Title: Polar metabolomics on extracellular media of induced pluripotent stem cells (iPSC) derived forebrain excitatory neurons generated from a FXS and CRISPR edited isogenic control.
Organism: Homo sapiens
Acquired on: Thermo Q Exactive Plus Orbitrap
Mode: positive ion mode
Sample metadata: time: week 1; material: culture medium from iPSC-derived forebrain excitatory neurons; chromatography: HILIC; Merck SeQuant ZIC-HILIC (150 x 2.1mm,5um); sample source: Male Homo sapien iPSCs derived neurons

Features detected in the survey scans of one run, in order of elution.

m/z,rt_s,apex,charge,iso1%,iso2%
136.087,3,4.2e5,-,-,-
84.081,4,3.4e5,-,-,-
158.040,9,3.4e4,-,-,-
165.066,9,3.2e4,-,-,-
141.983,9,3.1e4,-,-,-
296.052,10,3.3e4,-,-,-
84.056,12,1.1e5,-,-,-
164.101,12,2.5e4,-,-,-
169.069,13,4.1e4,-,-,-
149.074,13,3.3e4,-,-,-
388.342,15,3.5e4,-,-,-
108.069,15,2.8e4,-,-,-
156.138,19,3.1e4,-,-,-
124.059,19,2.8e4,-,-,-
114.103,19,2.6e4,-,-,-
212.084,20,4.1e4,-,-,-
252.025,20,3.1e4,-,-,-
290.123,20,3.1e4,-,-,-
89.060,20,2.6e4,-,-,-
140.093,22,3.3e4,-,-,-
158.986,22,3.1e4,-,-,-
179.082,22,2.8e4,-,-,-
147.113,23,1.4e5,-,-,-
228.007,23,7.7e4,-,-,-
210.079,23,6.1e4,-,-,-
131.061,23,5.0e4,-,-,-
126.111,23,4.0e4,-,-,-
128.144,23,3.7e4,-,-,-
148.112,23,3.4e4,-,-,-
187.144,23,3.1e4,-,-,-
222.149,23,3.1e4,-,-,-
141.051,23,2.6e4,-,-,-
181.133,25,3.4e4,-,-,-
122.081,25,3.3e4,-,-,-
83.086,26,3.8e4,-,-,-
193.122,26,2.8e4,-,-,-
238.118,26,2.6e4,-,-,-
141.102,28,1.2e5,-,-,-
130.164,28,3.4e4,-,-,-
307.130,28,3.1e4,-,-,-
